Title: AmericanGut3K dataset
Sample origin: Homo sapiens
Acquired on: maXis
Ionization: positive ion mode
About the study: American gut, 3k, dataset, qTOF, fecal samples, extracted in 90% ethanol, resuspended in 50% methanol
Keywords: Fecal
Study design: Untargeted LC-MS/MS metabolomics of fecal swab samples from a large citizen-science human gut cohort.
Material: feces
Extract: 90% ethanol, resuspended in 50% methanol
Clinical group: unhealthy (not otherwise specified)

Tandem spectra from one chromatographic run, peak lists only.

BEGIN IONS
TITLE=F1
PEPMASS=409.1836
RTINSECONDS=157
349.1465 1
349.1814 11
350.1880 2
407.1888 100
409.1855 15
END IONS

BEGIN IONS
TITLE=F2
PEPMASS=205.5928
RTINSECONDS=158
95.0850 14
100.9911 14
133.0649 15
146.0223 11
161.0645 89
163.0273 63
181.0336 23
182.9090 16
183.0760 100
191.0608 26
195.0544 13
196.0359 20
END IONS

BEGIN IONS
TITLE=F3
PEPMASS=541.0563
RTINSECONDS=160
92.0513 2
116.0277 2
156.0114 44
157.0139 3
158.0090 1
197.0841 1
262.0655 1
269.1388 1
271.0304 100
271.1168 2
272.0335 15
273.0268 9
274.0284 1
END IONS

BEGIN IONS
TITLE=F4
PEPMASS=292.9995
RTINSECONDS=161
97.0630 47
99.9906 47
156.0141 47
157.0066 49
172.1226 54
191.0551 37
193.1359 100
193.9893 33
203.1167 30
208.0204 40
228.0860 42
235.0023 39
270.8857 44
280.9314 61
286.9777 35
END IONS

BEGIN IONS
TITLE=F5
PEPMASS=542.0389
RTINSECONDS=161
109.0454 2
116.0294 1
155.9748 1
156.0111 36
157.0154 1
158.0123 3
177.9807 1
229.9593 1
269.1339 2
270.9740 1
271.0303 100
271.1180 2
272.0341 11
273.0289 8
273.1085 2
277.0692 1
289.1201 1
293.0141 2
299.0340 1
315.0013 1
324.9874 2
327.9840 1
361.0017 1
396.0707 1
401.0201 2
422.9826 1
427.7641 1
437.0671 1
441.0770 1
441.2386 1
454.9456 1
512.8645 1
516.8353 2
523.1050 1
534.2677 2
539.1079 2
END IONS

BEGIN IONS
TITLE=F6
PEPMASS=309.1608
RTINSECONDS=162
100.0414 9
116.0610 10
118.0228 6
123.0826 9
129.0303 12
131.0872 11
160.0480 11
168.1378 7
187.0752 11
198.0605 13
219.8686 9
220.0948 9
225.0829 21
231.0724 10
236.8544 5
262.8678 7
263.0599 7
274.0879 10
275.0869 40
276.1548 7
290.8258 8
295.1742 10
297.1573 9
309.1604 100
END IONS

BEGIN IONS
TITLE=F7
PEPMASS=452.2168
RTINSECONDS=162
91.1280 15
153.1238 15
190.1363 15
193.0379 13
205.1438 16
228.0261 13
239.1200 14
311.0246 12
344.9949 22
349.1800 16
363.0095 10
391.0948 15
427.0053 12
440.2499 11
449.0158 11
450.1809 10
452.2159 100
END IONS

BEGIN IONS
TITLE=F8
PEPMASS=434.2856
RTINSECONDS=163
87.0450 2
89.0604 35
90.0635 1
131.0685 1
133.0858 40
134.0902 3
177.1119 19
221.1385 6
222.1484 1
239.1434 1
265.1644 2
283.1731 2
327.2014 3
371.2253 3
397.2413 1
415.2531 100
416.2562 20
417.2593 6
418.2631 1
432.2813 32
434.2870 2
END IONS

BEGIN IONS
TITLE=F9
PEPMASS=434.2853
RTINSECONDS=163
89.0600 27
131.0678 2
133.0857 33
134.0884 3
177.1115 19
178.1151 3
221.1364 7
265.1602 2
283.1721 1
309.1901 2
327.2043 3
371.2278 3
415.2534 100
416.2591 22
417.2603 6
432.2805 31
434.2897 2
END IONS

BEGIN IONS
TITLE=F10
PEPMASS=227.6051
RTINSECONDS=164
145.0201 33
146.0247 24
151.9552 13
158.9598 10
161.0637 16
161.9570 15
163.0294 27
163.9387 11
183.0778 15
203.0534 11
205.0907 100
207.0557 22
208.0898 16
END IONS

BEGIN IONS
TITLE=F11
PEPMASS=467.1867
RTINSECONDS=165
95.0859 3
100.9451 6
160.0724 6
188.0081 4
227.2032 5
232.0385 6
240.0232 4
244.9808 4
245.0640 4
259.0802 4
277.0937 8
280.8899 5
293.0623 5
309.1194 5
322.9481 6
347.0776 6
349.8968 3
365.1389 7
372.0583 4
389.9817 4
390.2384 6
400.0488 4
404.8466 4
407.1870 15
408.0795 4
408.1875 4
409.0847 4
413.0151 5
414.9194 5
415.8516 5
421.1632 4
425.0560 4
438.9653 4
465.1961 100
467.1839 63
END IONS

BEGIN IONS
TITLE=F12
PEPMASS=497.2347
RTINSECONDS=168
126.0125 2
146.1597 3
149.1323 3
217.0980 2
233.0572 2
261.1389 2
278.8149 2
308.9754 2
323.0965 2
327.1150 2
335.8668 2
349.1784 2
363.1554 2
391.1859 2
395.0773 2
413.0066 2
415.0997 1
419.2271 2
420.2285 2
437.0068 2
441.1206 3
468.0612 3
469.0447 2
472.0954 2
472.9183 2
472.9498 1
474.4261 2
479.9206 3
485.1483 2
487.8618 2
493.5425 3
494.1821 2
495.1627 3
495.2412 100
495.2989 2
497.2368 87
END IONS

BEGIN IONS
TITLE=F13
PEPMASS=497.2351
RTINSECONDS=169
123.0455 1
175.1490 2
183.0290 1
197.0523 1
205.0934 1
214.9215 1
228.9113 2
252.8120 2
261.1290 1
268.0786 2
275.1061 1
276.9866 1
279.1168 2
296.9953 1
314.3622 1
319.1313 1
363.1533 2
373.1260 1
387.1592 1
391.0101 2
400.4681 1
407.1841 1
410.9984 2
428.9068 1
437.2257 3
441.3578 1
448.0260 1
451.2083 2
453.2028 1
453.8657 1
473.0275 1
494.2354 1
495.1309 2
495.2402 100
495.4118 1
497.2345 56
END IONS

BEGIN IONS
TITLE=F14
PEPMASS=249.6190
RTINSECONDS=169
101.0663 15
107.0840 11
116.1081 11
139.0543 18
145.0144 11
152.0589 20
161.0680 32
174.0753 28
183.0788 31
186.0355 16
189.0142 11
196.0861 15
197.0972 14
199.9163 9
205.0910 27
207.0508 61
208.0569 14
215.1261 38
220.8798 11
223.0868 17
224.9848 9
225.0718 15
227.0110 10
227.1037 100
231.1215 12
231.1723 11
233.0684 28
240.1139 18
END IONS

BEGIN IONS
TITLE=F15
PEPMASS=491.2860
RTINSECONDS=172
87.0459 10
89.0574 8
103.0394 87
104.0457 13
121.0877 8
131.0700 16
133.0853 24
147.0737 11
151.0985 8
191.0969 8
221.1471 13
235.1203 20
239.1325 10
268.8262 9
281.1592 10
311.1484 8
314.1792 11
323.1669 7
327.2105 9
331.2177 16
341.2418 8
352.0156 8
381.0612 8
417.2430 8
429.2600 10
437.2366 18
447.0233 13
448.0276 10
473.2083 14
473.2598 100
474.2668 28
479.3964 12
487.0417 14
488.1606 9
489.1169 8
491.2896 9
END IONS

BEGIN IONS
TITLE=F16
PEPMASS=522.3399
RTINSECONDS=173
87.0445 4
89.0607 38
90.0651 2
131.0694 1
133.0857 39
134.0878 1
175.0965 2
177.1111 22
178.1117 1
219.1288 1
221.1392 5
239.1443 1
265.1642 7
309.1904 3
327.2070 1
353.2120 2
371.2196 2
415.2504 2
416.2570 2
459.2780 2
485.2958 2
503.3051 100
504.3074 23
505.3065 7
506.3237 1
520.2524 1
520.3320 86
522.3393 5
END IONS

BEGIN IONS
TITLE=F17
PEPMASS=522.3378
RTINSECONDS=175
87.0443 5
89.0604 39
113.0621 1
131.0670 3
133.0848 49
134.0903 3
135.0892 1
175.0929 3
177.1108 25
178.1167 2
221.1384 10
222.1368 2
265.1660 5
283.1734 4
309.1858 2
328.2020 1
353.2191 4
371.2324 3
373.3772 1
375.8474 2
377.0051 1
377.7358 1
383.0386 1
397.2451 2
400.3815 1
415.2421 1
418.0352 1
459.2808 2
485.2881 2
503.0261 1
503.3061 98
504.3095 29
505.3171 6
520.2334 2
520.3315 100
522.3411 5
END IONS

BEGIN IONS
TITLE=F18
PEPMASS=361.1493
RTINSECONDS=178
83.0176 6
99.0418 6
132.0193 10
134.0118 7
173.0473 11
177.9201 7
182.9896 9
184.0649 5
247.9336 6
270.0195 14
301.1547 15
332.9406 5
338.2058 7
340.2192 5
343.1606 6
351.1549 9
354.8745 5
359.1640 8
361.1461 100
END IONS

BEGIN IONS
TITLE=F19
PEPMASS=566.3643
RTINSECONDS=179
87.0448 4
89.0608 30
131.0683 1
133.0860 35
134.0901 2
177.1115 14
221.1384 4
265.1638 2
283.1682 1
309.1905 2
353.2152 2
397.2423 1
503.3208 1
547.3312 65
548.3361 16
549.3362 2
564.3582 100
566.3626 4
END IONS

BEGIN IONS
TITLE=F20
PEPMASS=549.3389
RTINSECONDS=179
87.0454 13
89.0603 65
90.0646 3
91.0770 2
107.0691 2
117.0924 1
131.0691 7
133.0856 100
134.0883 4
175.0969 4
177.1114 43
178.1117 2
219.1191 1
221.1376 14
222.1420 2
239.1476 2
263.1432 2
265.1627 7
266.1683 3
283.1764 3
284.1809 2
309.1919 9
327.2015 4
328.2012 1
353.2168 5
371.2266 2
397.2487 2
398.2429 2
415.2444 3
441.2693 4
459.2744 4
461.2982 1
503.3043 8
529.3267 1
547.3322 89
549.3380 6
END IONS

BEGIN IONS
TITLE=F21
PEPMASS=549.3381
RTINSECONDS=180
87.0458 6
89.0602 69
90.0669 1
117.0898 2
131.0692 5
133.0858 100
134.0890 6
135.1067 1
177.1118 55
178.1150 4
219.1233 1
219.1392 2
221.1391 15
239.1534 3
263.1416 1
265.1633 9
268.1906 1
283.1769 6
284.1795 1
309.1850 7
327.2007 4
353.2129 4
353.2475 1
355.2178 2
371.2238 5
397.2396 2
415.2622 2
441.2701 3
452.9731 2
459.2723 2
461.2929 1
503.3071 7
504.3098 2
507.3435 1
547.2448 1
547.3317 87
END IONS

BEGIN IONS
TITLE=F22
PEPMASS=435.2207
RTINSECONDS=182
157.0268 8
166.0881 5
172.0848 4
174.0535 6
177.1644 6
208.9967 4
211.0113 6
232.0885 4
247.9234 4
278.0775 4
302.1124 5
310.9178 4
332.8670 6
333.0837 6
375.0558 5
383.0472 5
394.9470 6
409.8017 4
425.6790 5
433.2064 10
435.2201 100
END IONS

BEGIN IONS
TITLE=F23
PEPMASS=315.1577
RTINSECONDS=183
89.0608 5
98.0580 3
133.0855 8
139.0489 5
144.0759 6
166.0874 7
177.1123 7
178.1072 6
188.1057 7
203.0415 7
205.0522 4
207.0445 4
218.0966 5
225.0622 4
233.0655 9
242.1029 4
249.0582 6
251.0326 6
251.0800 10
252.0487 5
252.0807 4
259.0193 3
266.1648 4
269.0336 7
270.0023 6
271.1271 14
277.0941 7
293.1448 22
298.8932 4
304.1111 5
307.1705 7
307.6822 5
313.0757 3
315.1552 100
END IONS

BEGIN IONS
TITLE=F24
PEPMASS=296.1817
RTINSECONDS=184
80.0558 9
89.0598 100
90.0658 13
102.0695 15
124.0835 13
130.0835 6
133.0856 50
146.0378 8
146.0909 19
147.0960 10
155.1058 11
163.0801 7
167.1892 5
175.0992 21
177.0902 8
177.1134 17
197.0819 5
221.1367 6
222.1145 7
250.9392 7
257.0309 5
265.1605 7
274.1720 6
294.1273 8
END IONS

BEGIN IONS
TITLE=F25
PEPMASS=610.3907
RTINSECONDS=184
87.0444 2
89.0606 17
90.0649 1
107.0707 1
133.0854 20
134.0891 1
177.1113 11
178.1171 1
221.1346 3
265.1599 2
309.1897 1
327.2013 1
503.3069 1
591.3576 43
592.3622 12
593.3648 3
608.3851 100
610.3893 6
END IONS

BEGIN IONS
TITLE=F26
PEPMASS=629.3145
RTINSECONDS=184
107.0510 3
157.0994 3
181.1253 2
189.0448 2
219.0919 2
225.0784 2
230.9235 2
239.1497 3
255.1003 2
260.9476 3
298.9955 3
343.1366 3
346.9632 2
364.3979 3
375.2001 2
391.1143 2
397.1874 2
432.9997 3
450.8966 2
455.0440 2
477.9988 2
479.0898 3
505.1582 4
514.7539 3
529.1564 3
569.0865 2
584.7902 2
609.2421 2
622.7563 2
627.2401 5
627.3204 84
629.3198 100
END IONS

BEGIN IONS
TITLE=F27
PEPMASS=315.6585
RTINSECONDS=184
89.0618 19
118.0860 9
125.0159 8
133.0837 19
134.0953 13
145.0167 15
151.0935 7
157.0154 9
161.0598 15
163.0241 15
163.1131 7
166.0871 8
174.0698 10
181.0471 8
183.0762 8
188.1014 9
189.0343 10
190.0435 8
195.0908 9
198.0845 9
207.0564 24
210.1188 7
213.0072 8
219.0963 14
227.1046 7
233.0661 8
240.1071 11
251.0815 33
263.9037 7
271.1420 8
272.0613 9
277.0959 9
293.1454 17
294.1469 8
310.1987 11
315.6598 100
END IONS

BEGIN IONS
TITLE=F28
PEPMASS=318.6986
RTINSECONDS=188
80.0565 22
87.0459 3
89.0611 73
90.0702 5
102.0670 11
111.0638 5
113.0598 3
124.0805 10
129.0843 4
131.0676 3
133.0851 100
134.0937 3
142.0861 4
146.0905 14
147.0988 3
148.0864 3
155.0998 20
163.8968 4
164.1039 3
168.1097 3
177.1098 27
190.1191 3
190.1423 4
199.1303 5
201.1662 3
211.1312 3
221.1361 6
222.1009 5
225.0654 3
239.1458 5
254.1736 3
271.1535 3
283.1118 6
306.8130 3
309.1881 3
317.1523 5
END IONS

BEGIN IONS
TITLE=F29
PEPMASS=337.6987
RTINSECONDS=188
89.0606 100
117.0875 10
132.8715 17
133.0852 44
139.0519 14
144.0784 27
156.0797 9
163.0281 29
164.0347 12
166.0908 62
173.0802 13
177.1118 22
183.0774 21
188.1036 27
189.0431 29
196.0876 11
207.0517 51
210.1115 14
218.0974 35
221.1328 28
227.1088 10
233.0685 15
240.1060 11
248.1157 10
249.1129 16
251.0777 16
255.1125 11
277.0992 20
283.1745 13
307.1677 9
315.1568 36
315.6584 10
317.1520 13
321.7392 14
329.1836 36
329.6982 13
END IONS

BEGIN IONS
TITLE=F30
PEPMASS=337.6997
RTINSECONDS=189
89.0613 29
90.0672 34
133.0848 46
134.0880 44
144.0774 29
166.0911 100
176.9253 28
177.1158 19
185.0344 16
188.1037 49
189.0474 53
189.1047 22
190.9637 20
191.8176 16
203.0716 23
210.1089 21
211.0475 18
215.0592 16
225.0650 16
227.1044 39
232.1275 19
233.0640 17
233.0801 19
249.1193 20
251.0758 50
283.1784 21
315.1550 80
315.6569 26
321.0327 27
321.1246 32
321.3567 18
321.6519 17
329.1758 28
332.2286 17
END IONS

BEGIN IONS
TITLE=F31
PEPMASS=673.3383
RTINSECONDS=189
173.1424 2
182.0676 4
251.0314 2
251.9996 4
256.0909 3
274.9365 2
294.1185 3
311.1290 3
347.1210 4
350.1281 2
352.2951 3
382.0545 3
391.1240 2
392.1967 2
455.0824 3
489.1285 3
513.1847 3
535.9930 3
583.3052 3
599.1062 2
605.5197 3
613.1631 2
613.3439 4
626.9433 3
628.3391 2
629.3061 3
631.0012 4
640.0888 2
650.2538 4
652.0129 2
656.9658 2
662.5112 2
671.1938 3
671.2446 3
671.3443 100
673.3367 62
END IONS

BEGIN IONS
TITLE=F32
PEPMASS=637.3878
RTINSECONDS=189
87.0472 4
88.0494 3
89.0616 39
131.0707 3
133.0856 64
134.0897 5
168.9579 2
169.1064 2
175.0989 5
177.1109 42
177.1606 3
178.1140 3
219.1248 2
221.1388 19
237.1427 3
265.1655 11
309.1923 3
327.1969 5
353.2126 3
354.2146 2
371.2265 5
377.1149 2
397.2393 7
398.2555 2
415.2429 2
439.0206 2
441.2674 5
467.1679 2
503.2974 2
529.3125 2
547.3229 4
583.2806 3
591.3645 9
592.3720 4
635.3879 100
637.3943 7
END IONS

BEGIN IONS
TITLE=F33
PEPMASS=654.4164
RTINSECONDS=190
87.0433 2
88.0484 2
89.0606 20
90.0645 2
117.0055 2
117.0568 2
131.0689 2
133.0859 22
134.0888 3
149.1306 1
177.1114 10
206.9852 2
220.9713 3
221.1388 5
224.1469 1
283.1668 2
295.2002 2
309.1914 3
327.1983 2
363.0750 1
372.0719 2
403.9567 2
422.0342 2
480.2788 2
480.3570 2
485.2488 2
500.7125 1
573.2908 2
585.0733 1
617.3785 2
635.3823 34
636.3420 2
636.3901 6
651.7453 2
652.4109 100
654.4150 9
END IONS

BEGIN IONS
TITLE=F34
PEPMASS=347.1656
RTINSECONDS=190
86.0988 5
95.0849 7
121.0290 12
150.0652 6
151.1478 7
160.9713 11
181.0458 6
204.0720 8
208.0471 8
221.1335 5
229.0719 5
243.9854 10
311.2059 6
314.1621 9
322.1357 8
323.0911 6
326.1037 4
344.6633 6
347.1680 100
END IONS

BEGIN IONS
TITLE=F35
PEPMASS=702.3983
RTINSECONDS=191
397.2014 1
699.4473 1
702.3961 100
END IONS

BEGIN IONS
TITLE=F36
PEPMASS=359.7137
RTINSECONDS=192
89.0609 100
96.0175 10
122.0642 22
133.0845 40
134.0900 11
142.0366 10
144.0760 33
155.0990 11
161.0605 11
163.0282 11
165.0009 10
166.0883 74
175.0945 22
177.1123 47
181.0378 11
183.0653 11
187.0733 11
188.1032 46
205.0881 12
207.0529 14
210.1141 20
232.1280 19
233.0698 11
251.0748 11
277.0934 11
283.1763 12
287.1183 10
303.8271 22
317.1091 12
321.1200 24
337.6664 17
351.1975 56
351.6992 15
352.7047 15
END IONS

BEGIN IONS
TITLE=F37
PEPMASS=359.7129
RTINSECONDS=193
89.0597 100
90.0655 10
103.0408 13
105.0366 9
117.0888 13
122.0623 9
133.0870 92
144.0785 38
166.0898 88
177.1113 35
177.1652 9
181.0400 9
188.0999 49
195.0975 10
207.0517 8
210.1190 21
232.1262 40
232.2017 8
251.0779 10
254.1427 13
254.7327 8
277.0953 8
285.1366 9
315.6679 8
329.1957 9
338.6954 9
340.7155 13
349.1858 8
351.2001 90
351.7018 9
END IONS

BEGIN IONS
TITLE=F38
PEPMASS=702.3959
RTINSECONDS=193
148.1234 2
176.9160 2
177.1104 2
185.1476 1
200.1045 2
202.1073 1
208.9613 1
255.0634 2
268.0416 2
281.1036 1
307.0739 2
316.1046 2
413.1582 1
418.2433 2
430.6841 3
503.0183 2
543.0648 1
549.3171 3
621.7291 2
643.1985 1
643.9468 1
673.7661 2
677.3480 2
681.0776 2
681.4116 2
698.0729 2
699.2872 2
699.3702 2
699.4385 3
702.3970 100
END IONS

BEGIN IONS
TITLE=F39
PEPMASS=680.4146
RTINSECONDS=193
87.0438 14
89.0611 31
131.0722 26
133.0875 100
135.0972 11
147.1185 23
152.0357 11
160.1182 15
176.0951 13
177.1112 41
203.1297 11
213.1224 12
254.1414 14
265.1654 11
289.0871 18
317.1267 22
345.0733 20
353.2188 12
367.0982 11
415.9956 12
416.0970 20
452.2099 11
457.0514 11
459.2784 12
479.2431 12
497.1629 10
517.0913 12
529.3351 12
550.6693 27
559.1808 10
599.1169 10
622.0244 11
661.3131 19
663.3689 12
664.2105 13
680.4162 42
END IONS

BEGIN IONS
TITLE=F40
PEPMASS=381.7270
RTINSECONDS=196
87.0439 6
89.0611 100
90.0632 17
133.0854 85
134.0867 14
144.0763 46
161.0625 7
166.0904 61
177.1091 28
188.1020 40
195.1279 5
199.0955 7
199.1263 10
210.1156 20
221.1382 12
232.1281 16
243.1487 6
249.1163 8
254.1443 11
262.1239 13
265.1624 7
276.1541 8
283.1647 10
284.1727 7
351.1968 6
359.6812 10
362.2257 9
365.1489 7
373.2148 68
373.7144 37
374.2170 7
END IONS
